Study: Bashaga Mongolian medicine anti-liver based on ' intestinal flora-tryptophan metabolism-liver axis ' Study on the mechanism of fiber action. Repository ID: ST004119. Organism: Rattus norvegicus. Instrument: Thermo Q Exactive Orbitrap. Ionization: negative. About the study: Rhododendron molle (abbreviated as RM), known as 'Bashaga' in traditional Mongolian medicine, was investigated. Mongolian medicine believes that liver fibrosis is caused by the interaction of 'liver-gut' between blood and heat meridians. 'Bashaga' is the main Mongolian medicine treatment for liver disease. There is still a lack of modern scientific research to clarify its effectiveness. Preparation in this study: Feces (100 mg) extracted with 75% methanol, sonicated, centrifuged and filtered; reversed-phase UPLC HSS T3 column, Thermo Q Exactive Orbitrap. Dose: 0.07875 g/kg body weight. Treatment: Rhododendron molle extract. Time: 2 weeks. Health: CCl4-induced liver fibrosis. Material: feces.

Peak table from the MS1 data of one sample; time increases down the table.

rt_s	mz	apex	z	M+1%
104	234.062	4.5e4	-	-
104	194.012	4.5e4	-	-
104	251.077	4.3e4	-	-
104	267.072	4.3e4	-	-
104	232.082	3.5e4	-	-
104	321.130	3.5e4	-	-
104	214.083	3.4e4	-	-
104	291.120	3.0e4	-	-
104	236.077	2.7e4	-	-
106	203.067	4.8e5	1	8
106	238.129	3.5e5	-	-
106	187.108	3.3e5	-	-
106	379.136	3.1e5	-	-
106	210.088	2.5e5	-	-
106	335.092	2.4e5	-	-
106	549.167	2.1e5	-	-
106	503.162	2.0e5	-	-
106	237.066	1.9e5	-	-
106	223.108	1.8e5	-	-
106	283.104	1.4e5	-	-
106	566.157	1.2e5	-	-
106	217.083	1.2e5	-	-
106	253.119	1.2e5	-	-
106	318.131	1.2e5	-	-
106	327.561	1.2e5	-	-
106	311.099	1.1e5	-	-
106	203.013	1.0e5	-	-
106	234.019	9.0e4	-	-
106	173.092	8.5e4	-	-
106	196.072	8.2e4	-	-
106	188.092	7.9e4	-	-
106	268.050	7.5e4	-	-
106	230.078	7.3e4	-	-
106	264.145	7.2e4	-	-
106	269.009	6.8e4	-	-
106	383.052	6.7e4	-	-
106	145.097	6.7e4	-	-
106	305.136	6.6e4	-	-
106	301.984	6.2e4	-	-
106	250.050	5.9e4	-	-
106	105.018	5.6e4	-	-
106	209.066	5.5e4	-	-
106	201.088	5.4e4	-	-
106	174.076	5.3e4	-	-
106	216.099	5.3e4	-	-
106	247.093	5.2e4	-	-
106	323.031	5.2e4	-	-
106	184.072	4.9e4	-	-
106	616.118	4.7e4	-	-
106	309.076	4.4e4	-	-
106	158.081	3.7e4	-	-
106	262.093	3.7e4	-	-
106	164.001	3.6e4	-	-
106	176.056	3.5e4	-	-
106	374.094	3.1e4	-	-
108	306.113	1.1e5	-	-
108	473.151	5.9e4	-	-
108	262.057	4.6e4	-	-
108	288.120	4.1e4	-	-
108	245.078	3.2e4	-	-
111	214.880	5.5e5	-	-
111	206.972	2.3e5	-	-
111	168.886	2.2e5	-	-
111	216.876	1.7e5	-	-
111	186.897	1.3e5	-	-
111	170.883	7.9e4	-	-
111	338.110	4.0e4	-	-
111	212.884	3.6e4	-	-
111	215.880	2.7e4	-	-
113	195.905	3.4e5	-	-
113	199.849	3.3e5	1	23
113	240.902	1.7e5	-	-
113	150.982	9.5e4	-	-
113	192.958	7.6e4	-	-
113	213.883	4.8e4	-	-
113	138.066	4.7e4	-	-
113	228.960	3.8e4	-	-
113	153.899	3.3e4	-	-
115	218.817	1.6e5	-	-
115	220.814	1.4e5	-	-
115	157.900	1.4e5	-	-
115	176.874	1.2e5	-	-
115	220.858	1.1e5	-	-
115	155.873	9.9e4	-	-
115	249.893	8.3e4	-	-
115	244.897	6.2e4	-	-
115	247.833	5.9e4	-	-
115	237.886	5.7e4	-	-
115	193.952	5.5e4	-	-
115	304.915	5.0e4	-	-
115	191.842	4.5e4	-	-
115	129.975	4.2e4	-	-
115	230.882	4.0e4	-	-
117	225.926	3.1e5	-	-
117	218.861	1.3e5	-	-
117	245.836	8.4e4	-	-
117	213.916	8.4e4	-	-
117	142.913	5.8e4	-	-
117	180.918	5.5e4	-	-
117	134.987	5.2e4	-	-
117	193.839	5.1e4	-	-
117	228.846	5.1e4	-	-
117	222.857	5.1e4	-	-
117	186.903	4.7e4	-	-
117	222.811	4.5e4	-	-
117	239.886	4.5e4	-	-
117	178.915	4.0e4	-	-
117	259.835	3.8e4	-	-
117	227.869	3.5e4	-	-
117	154.932	3.2e4	-	-
117	163.950	3.0e4	-	-
117	178.948	2.9e4	-	-
117	126.880	2.7e4	-	-
119	191.946	3.9e5	-	-
119	224.871	3.3e5	-	-
119	208.936	1.8e5	-	-
119	247.892	1.6e5	-	-
119	102.948	1.5e5	-	-
119	224.908	1.2e5	-	-
119	291.884	8.3e4	-	-
119	218.876	8.1e4	-	-
119	195.967	8.0e4	-	-
119	226.909	7.2e4	-	-
119	152.894	6.5e4	-	-
119	200.880	6.3e4	-	-
119	180.912	6.2e4	-	-
119	104.927	6.1e4	-	-
119	188.858	6.1e4	-	-
119	205.915	4.4e4	-	-
119	197.906	4.1e4	-	-
119	196.926	4.0e4	-	-
119	295.905	3.8e4	-	-
119	235.844	3.8e4	-	-
119	250.908	3.3e4	-	-
119	188.932	3.2e4	-	-
119	247.899	3.1e4	-	-
119	182.896	3.0e4	-	-
119	214.859	2.8e4	-	-
119	295.843	2.7e4	-	-
119	268.919	2.7e4	-	-
121	307.856	2.3e5	-	-
121	216.853	2.3e5	-	-
121	259.878	2.0e5	-	-
121	231.882	1.4e5	-	-
121	196.884	1.2e5	-	-
121	203.845	9.1e4	-	-
121	179.841	8.5e4	-	-
121	198.936	7.5e4	-	-
121	242.887	7.2e4	-	-
121	205.852	7.1e4	-	-
121	278.865	6.9e4	-	-
121	258.902	6.6e4	-	-
121	278.853	6.3e4	-	-
121	187.873	5.5e4	-	-
121	297.827	5.4e4	-	-
121	187.850	5.3e4	-	-
121	188.912	5.2e4	-	-
121	278.841	4.8e4	-	-
121	172.863	4.6e4	-	-
121	228.866	4.5e4	-	-
121	116.923	4.3e4	-	-
121	308.874	4.3e4	-	-
121	280.868	3.9e4	-	-
121	257.856	3.8e4	-	-
121	184.914	3.7e4	-	-
121	165.843	3.6e4	-	-
121	256.846	3.5e4	-	-
121	322.887	3.3e4	-	-
121	303.887	3.2e4	-	-
121	251.890	3.2e4	-	-
121	159.886	3.1e4	-	-
121	230.875	3.1e4	-	-
121	267.808	3.1e4	-	-
121	161.925	2.9e4	-	-
121	105.935	2.7e4	-	-
123	179.935	1.1e5	-	-
123	217.865	8.9e4	-	-
123	324.846	6.9e4	-	-
123	241.882	6.1e4	-	-
123	206.824	4.6e4	-	-
123	204.902	3.7e4	-	-
123	339.758	3.5e4	-	-
123	189.870	3.4e4	-	-
123	338.859	3.2e4	-	-
123	223.963	2.7e4	-	-
123	233.843	2.7e4	-	-
126	190.928	4.6e5	-	-
126	207.836	4.1e5	-	-
126	205.839	4.0e5	-	-
126	125.872	2.4e5	-	-
126	207.918	2.0e5	-	-
126	133.013	1.5e5	-	-
126	163.928	1.4e5	-	-
126	320.886	1.4e5	-	-
126	209.833	1.3e5	-	-
126	216.881	1.3e5	-	-
126	163.846	1.1e5	-	-
126	224.921	1.0e5	-	-
126	177.844	7.4e4	-	-
126	148.966	7.3e4	-	-
